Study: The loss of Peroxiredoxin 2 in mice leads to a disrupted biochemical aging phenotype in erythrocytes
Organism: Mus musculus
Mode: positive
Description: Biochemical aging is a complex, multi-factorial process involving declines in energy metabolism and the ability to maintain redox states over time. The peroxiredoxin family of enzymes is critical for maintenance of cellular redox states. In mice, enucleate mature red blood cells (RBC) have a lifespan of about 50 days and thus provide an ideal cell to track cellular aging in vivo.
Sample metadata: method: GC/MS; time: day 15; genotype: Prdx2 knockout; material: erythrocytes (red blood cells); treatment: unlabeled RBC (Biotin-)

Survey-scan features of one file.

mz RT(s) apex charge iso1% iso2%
340.5 1058 2.2e5 - - -
57.2 1058 7.8e4 - - -
295.2 1058 7.8e4 - - -
131.0 1058 7.3e4 - - -
355.6 1058 6.5e4 - - -
132.8 1059 1.9e5 - - -
194.1 1059 7.4e4 - - -
97.2 1059 7.7e4 - - -
96.9 1059 7.2e4 - - -
103.0 1059 6.3e4 - - -
72.3 1060 2.7e5 - - -
205.2 1060 1.6e5 - - -
204.2 1060 7.8e4 - - -
193.3 1060 1.7e5 - - -
119.2 1060 6.3e4 - - -
280.1 1061 1.1e5 - - -
266.7 1061 1.0e5 - - -
326.0 1061 9.6e4 - - -
268.1 1061 7.4e4 - - -
177.3 1061 6.5e4 - - -
265.1 1061 1.4e5 - - -
146.3 1061 1.4e5 - - -
356.3 1061 1.1e5 - - -
163.0 1061 9.4e4 - - -
72.2 1061 2.4e5 - - -
194.2 1062 7.1e4 - - -
430.2 1062 7.9e4 - - -
206.1 1062 2.4e5 - - -
179.3 1062 6.2e4 - - -
343.2 1063 9.9e4 - - -
204.2 1063 6.2e4 - - -
132.7 1063 1.6e5 - - -
251.1 1063 6.4e4 - - -
145.3 1064 6.6e4 - - -
114.7 1064 6.6e4 - - -
192.0 1064 1.0e5 - - -
119.1 1064 7.3e4 - - -
340.0 1064 6.1e4 - - -
206.1 1064 2.0e5 - - -
431.2 1064 6.8e4 - - -
